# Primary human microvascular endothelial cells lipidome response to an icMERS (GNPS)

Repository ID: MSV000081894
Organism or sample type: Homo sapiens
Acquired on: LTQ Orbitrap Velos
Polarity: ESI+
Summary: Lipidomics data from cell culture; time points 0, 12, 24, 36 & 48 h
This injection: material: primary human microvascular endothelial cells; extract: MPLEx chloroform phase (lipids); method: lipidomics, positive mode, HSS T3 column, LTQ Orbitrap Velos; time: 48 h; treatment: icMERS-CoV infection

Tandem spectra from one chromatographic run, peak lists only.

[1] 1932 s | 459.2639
strong (>30%): 403.2044
medium (5-30%): 441.3138
weak (<5%): 404.2263 442.3677

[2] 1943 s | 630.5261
strong (>30%): 518.4138 519.4206
medium (5-30%): 475.3688 476.3975
weak (<5%): 364.2287

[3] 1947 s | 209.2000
strong (>30%): 149.0573 166.9717 191.0526
medium (5-30%): 100.1102 153.0626
weak (<5%): 181.1773

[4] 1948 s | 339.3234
strong (>30%): 95.0848 97.1006 109.1006 111.1162 121.1005 123.1162 135.1164 149.1319 303.3038 321.3127
medium (5-30%): 93.0695 99.0800 107.0848 113.0958 127.1110 137.1315 141.1267 151.1475 153.1268 163.1475 177.1630 191.1787 197.1887 225.1575 256.2615 283.1676 296.3270 321.2790

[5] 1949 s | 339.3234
strong (>30%): 303.3067 321.2948 339.3216
medium (5-30%): 97.1194 109.1303 125.1275 137.1758 225.2070 265.3326 283.3352 309.3488 311.3146 322.3730
weak (<5%): 123.0500 151.1508 209.1958 223.2517 237.2159 241.1409 251.2842 255.2529 282.7010 297.2986 304.3016 307.1900

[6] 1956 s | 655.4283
strong (>30%): 638.4263
medium (5-30%): 295.1883 579.5053 595.4175 599.3489 637.2999
weak (<5%): 270.2256 271.3020 449.4007 597.5242 619.6068 623.5815

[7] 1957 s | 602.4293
strong (>30%): 515.2996 584.5850 585.4510
medium (5-30%): 169.1664 252.2944 270.2522 351.7044 362.4257 372.9807 421.4633 459.4470 462.5620 490.4219 539.5094 542.3691 544.5797 546.4667 556.6205 557.5052 566.2922 567.3910 570.5084 583.0637 583.9796 593.4766 594.6060
weak (<5%): 513.3139 517.4693

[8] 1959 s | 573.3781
strong (>30%): 555.4547
medium (5-30%): 461.4651 510.3293 513.5091 515.4435 517.4916 528.1288 554.5850 556.5078 564.2170
weak (<5%): 485.4627 497.6596 537.5966

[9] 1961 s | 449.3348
strong (>30%): 431.3764
medium (5-30%): 123.1366 151.0558 165.2079 389.3137 391.3336 393.2083 413.4871 432.2771
weak (<5%): 109.1413 137.1182 191.2053 193.2290 281.2075 291.2192 337.1640 375.4518 392.3420 403.4889 405.4330 421.4930 430.7385

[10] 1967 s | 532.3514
strong (>30%): 419.1944 420.1985 476.2570
medium (5-30%): 363.1405 364.1711 458.2853 475.2498 513.4168
weak (<5%): 91.9298 109.1418 292.2011 293.2018 308.1089 378.1924 402.2185 460.5455 462.1829 469.4426 517.9460

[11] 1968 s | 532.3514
strong (>30%): 476.2893 514.4736
medium (5-30%): 420.3262 475.2505 515.4614
weak (<5%): 419.3062 487.4244 497.4116

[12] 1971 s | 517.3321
strong (>30%): 404.2044 405.2079 461.2720
medium (5-30%): 227.1996 331.1439 347.1400 348.1424 349.1448 387.2062 403.2014 443.2685 460.2666 517.3367

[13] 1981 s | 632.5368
strong (>30%): 519.4834 520.4697
medium (5-30%): 476.4749 477.4626 478.4272 518.4758 521.4641
weak (<5%): 364.3288 365.2596 502.6008 614.6667 615.5688

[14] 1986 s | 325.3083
strong (>30%): 325.3045
medium (5-30%): 95.0848 109.1005 289.2882 307.2979
weak (<5%): 97.1004 99.0803 101.0583 107.0851 111.0802 111.1164 121.1003 123.1164 125.0949 125.1321 135.0798 135.1165 137.1319 139.1117 149.1319 151.1460 163.1467 165.1624 205.1940 257.2472 282.3138 283.3158 290.2910

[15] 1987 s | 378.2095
strong (>30%): 95.0846 109.1012 122.0420 174.9298 194.0170 195.0708 272.2060 299.9680 322.1234 360.3247

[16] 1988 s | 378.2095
strong (>30%): 360.2812 361.1496
medium (5-30%): 97.0222 109.0818 111.1248 113.0186 115.0291 123.0834 141.1414 157.1728 168.1960 177.2243 209.2574 210.2294 248.2159 268.3151 292.3403 308.3440 318.3062 319.3009 320.2556 322.3809 334.2547 336.3926 343.3343 350.4302
weak (<5%): 85.0374 296.2715

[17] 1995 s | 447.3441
strong (>30%): 141.1419 289.1661 307.2584 429.4094
medium (5-30%): 85.0705 123.1478 149.0896 151.1710 177.2157 277.2545 305.2792 319.3540 335.3265 345.3997 363.4502 377.3799 391.2616 403.4380 405.4801 411.2998 430.4868 431.1602
weak (<5%): 165.1415 233.1885 279.2099 343.2896 359.0697 401.4136

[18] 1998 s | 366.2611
strong (>30%): 348.3655
medium (5-30%): 166.1066 184.1388 198.2474 240.3047 268.2657 282.3015 308.3314 310.3127 311.2321 321.3597 331.3599 338.3825 349.3688
weak (<5%): 155.2044 169.2119 181.2029 183.2143 211.2495 223.2734 261.8790 278.2615 279.0673 289.1631 290.2707 295.1454 322.3553 339.1773

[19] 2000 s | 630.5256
strong (>30%): 518.4164
medium (5-30%): 475.4117 476.3820 517.6624 519.4257

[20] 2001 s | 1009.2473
strong (>30%): 949.7832 974.7694 991.8309 992.7658
medium (5-30%): 227.2538 345.2515 496.9350 507.3531 527.4442 535.4577 557.3718 601.2480 645.8231 667.5041 699.4331 727.0976 733.4314 740.6276 754.5512 791.5684 828.6210 922.6794 948.5036 951.4803 954.4438 973.5832 980.0616 990.9981

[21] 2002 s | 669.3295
strong (>30%): 295.3432 651.5377 652.4921
medium (5-30%): 277.2957 340.0232 539.4193 581.5102 593.6154 595.6512 609.5125 611.5662 613.5131 633.6030
weak (<5%): 227.2026 271.3259 381.2500 384.4644 455.1510 483.3373 484.5378 516.4717 567.6432 582.7349 612.5266 624.7141 634.5199 635.5748 660.9632

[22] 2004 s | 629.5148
strong (>30%): 517.4850 518.4238
medium (5-30%): 431.3360 475.4327 476.4035 543.4656
weak (<5%): 363.2775 615.5242

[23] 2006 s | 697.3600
strong (>30%): 323.3617 679.6285 680.4714
medium (5-30%): 295.2495 305.3010 340.0208 363.3878 395.4052 411.1995 493.5503 523.4420 557.5648 567.3451 577.6577 581.4674 599.6598 621.5194 636.9779 637.6061 638.6455 639.5922 641.4633 651.5259 652.7260 661.5372 665.6060 678.4604 686.2417

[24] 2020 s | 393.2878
strong (>30%): 149.0395 150.0277 151.0859 280.1835 281.2454 335.3629 375.3952 376.2987
medium (5-30%): 71.1011 113.1163 114.0995 123.1278 137.1617 167.1437 168.0820 169.1344 249.2670 262.1042 263.2030 279.1507 337.3283 357.3935
weak (<5%): 125.1674 191.1293 267.3087 293.2814 309.3201 323.3349

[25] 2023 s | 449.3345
strong (>30%): 431.4005
medium (5-30%): 123.1599 389.4590 391.4062 393.2798 403.3409 413.4169 421.4664 432.2891
weak (<5%): 109.1374 165.1262 347.3873

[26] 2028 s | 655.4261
strong (>30%): 637.7285 638.4504
medium (5-30%): 543.4694 597.5710 599.3948
weak (<5%): 281.2637 299.2528 328.3510 529.5198 541.0340 579.4467 595.5493 596.5009

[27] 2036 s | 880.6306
strong (>30%): 227.1517
medium (5-30%): 255.2081 863.6349
weak (<5%): 199.0910 487.3413 793.5781 863.0038

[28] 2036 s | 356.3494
strong (>30%): 310.3456 338.3405
medium (5-30%): 184.2057 212.2359 270.3161 296.3289 314.3408 326.3411 328.3558 339.3243
weak (<5%): 95.0845 104.0334 282.3155 284.3307 295.2990 298.3079 300.3225

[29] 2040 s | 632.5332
strong (>30%): 519.4424 520.4181
medium (5-30%): 476.4310 477.3842 478.4054 518.4150 521.4198
weak (<5%): 364.3205 475.4348 614.4670 615.4684 616.5497

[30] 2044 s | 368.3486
strong (>30%): 282.3143 298.3086 326.3405 350.3396
medium (5-30%): 95.0847 97.1004 99.0430 106.0856 109.1007 111.1161 123.1162 256.2982 270.3145 310.3093 322.3447 323.3306 340.3561 353.2092
weak (<5%): 102.0909 110.1039 112.0752 113.0585 121.1010 124.1189 137.1321 309.3113 311.2930

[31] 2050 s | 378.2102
strong (>30%): 109.1004 111.0777 150.9839 157.0854 360.3271

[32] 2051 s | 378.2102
strong (>30%): 113.0997 360.3738 361.3234
medium (5-30%): 85.0961 115.1540 123.1595 151.1637 157.1796 163.9738 182.9180 192.1622 193.1920 196.2053 231.1907 248.2197 269.1148 276.7849 293.2040 294.1881 315.2287 322.3000 333.3468 342.3677 343.2090 359.7035
weak (<5%): 264.2684 265.2372 287.1925

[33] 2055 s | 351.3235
strong (>30%): 95.0848 97.1004 109.1005 111.1162 113.0590 123.1162 137.1318 141.0903 151.1474 165.1265 165.1630 179.1420 183.1372 207.1733 333.3134 351.3198
medium (5-30%): 137.0953 151.1112 155.1060 179.1786 189.1629 193.1579 197.1523 221.1891 235.2045 249.2202 263.2357 315.3037

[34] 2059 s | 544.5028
strong (>30%): 405.3574 432.3651
medium (5-30%): 140.0697 431.4228 433.3728 488.3188 489.3160 526.4459 527.4291
weak (<5%): 293.2687 406.4490 501.5051

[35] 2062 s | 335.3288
strong (>30%): 335.3326
medium (5-30%): 95.0848 97.1003 107.0850 109.1005 111.1162 121.1005 123.1162 125.0956 137.1322 149.1316 167.1425 191.1788 317.3214
weak (<5%): 97.0640 111.0795 125.1318 135.1163 139.1114 151.1471 163.1473 165.1630 177.1637 179.1788 181.1577 205.1945 209.1886 233.2237

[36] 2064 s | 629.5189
strong (>30%): 517.4591
medium (5-30%): 431.4036 461.3927 487.4670 518.4355 543.5301
weak (<5%): 364.3430 475.4839

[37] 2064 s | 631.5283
strong (>30%): 631.5305
medium (5-30%): 476.4041 518.4018 519.4048
weak (<5%): 363.2728 364.2787 431.3355 432.3381 433.3403 475.3974 477.4079 517.3961 544.4647 558.4812 615.5049 616.5098 630.0270

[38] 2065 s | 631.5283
strong (>30%): 518.4673 519.3765
medium (5-30%): 432.4100 475.4376 476.4663 477.4651 517.5289
weak (<5%): 544.4995

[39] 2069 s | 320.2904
strong (>30%): 209.1559 303.2110
medium (5-30%): 113.1436 123.1398 125.0891 127.1322 135.1187 138.0812 139.1609 143.0192 151.1933 152.1130 153.0857 161.0946 181.0604 191.2307 205.1921 217.0681 219.1670 226.1142 236.2215 245.1597 257.2774 265.3211 275.2196 285.1883 304.0458 311.8602

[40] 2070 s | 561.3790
strong (>30%): 475.2731 543.4067
medium (5-30%): 501.5052 503.5387 515.5109 525.5225 544.4769
weak (<5%): 473.4466 487.3925 516.4364

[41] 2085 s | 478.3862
strong (>30%): 300.3532 460.4596 461.4043
medium (5-30%): 151.1496 365.4053 367.3839 423.4074 433.4492 442.4897 459.4891
weak (<5%): 109.1433 123.1611 179.1934 308.3822 366.3053 391.3746 405.4529 418.8412 420.4807 421.3935 422.3050 443.4090 450.4601

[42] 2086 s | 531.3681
strong (>30%): 377.1864 419.1947 433.2487 457.2845 475.2528
medium (5-30%): 123.1167 147.9395 151.9088 177.1042 188.0712 227.0827 269.0927 310.2903 339.6516 363.1334 401.2231 418.2154 419.2443 489.3061 513.4658

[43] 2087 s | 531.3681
strong (>30%): 475.3042 513.4418
medium (5-30%): 419.2895 457.3665 474.3202 486.4351
weak (<5%): 473.4329 489.3157 514.4815

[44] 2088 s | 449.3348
strong (>30%): 431.4508
medium (5-30%): 151.1744 389.3278 391.4540 393.3430 403.3879 413.4254
weak (<5%): 165.2062 291.2657 317.2607 321.3507 335.3630 349.3589 371.3866 432.3835

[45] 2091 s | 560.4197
strong (>30%): 473.2738 515.3721 542.5117 543.3730
medium (5-30%): 250.2250 251.1333 349.3794 417.1906 419.3938 444.4224 447.4305 465.3737 475.4517 476.3894 479.7250 486.3534 497.3299 498.3979 500.4038 502.2093 503.4857 504.3758 514.7083 516.6190 524.3697 525.3966 541.6150 552.0678

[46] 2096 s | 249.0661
strong (>30%): 231.1286
medium (5-30%): 95.0773 123.1565 125.1368 132.9900 149.1096 165.0852 179.1442 189.1216 193.2102 213.1692 221.0852
weak (<5%): 113.1429 179.9418 231.9448

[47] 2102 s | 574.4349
strong (>30%): 529.3449 555.8986 556.5172 557.4360 565.6572
medium (5-30%): 211.1300 249.2008 255.1809 419.3305 461.3927 462.3452 472.3771 473.4885 476.2231 489.3262 500.4547 504.5199 511.3222 514.4125 515.6194 516.5746 517.4534 518.3722 530.2339 538.5670 539.4841 546.3088 558.5547

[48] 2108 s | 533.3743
strong (>30%): 109.1007 123.1161 124.1187 137.1314 319.6696 389.1130 417.2557 418.2578 474.3170 475.4472 491.4818 515.4376
medium (5-30%): 98.9917 117.9259 125.0954 129.9072 180.0829 199.2131 522.1121

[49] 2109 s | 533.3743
strong (>30%): 473.4888 515.5059
medium (5-30%): 421.4198 445.3878 459.4830 474.4134 475.5038 477.4039 487.6636 488.5778 497.5149 516.5621
weak (<5%): 375.4100 402.6664 403.3428 431.4057 460.5234 476.2909 489.4589 491.6020 501.5173

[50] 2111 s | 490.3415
strong (>30%): 120.1456 197.8729 219.1364 378.2977 402.0589 450.4429 458.1478 461.5486 472.4012
medium (5-30%): 125.0359

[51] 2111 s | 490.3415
strong (>30%): 472.6575 473.3311
medium (5-30%): 151.1489 329.2332 378.4056 432.4121 434.3393 455.2439
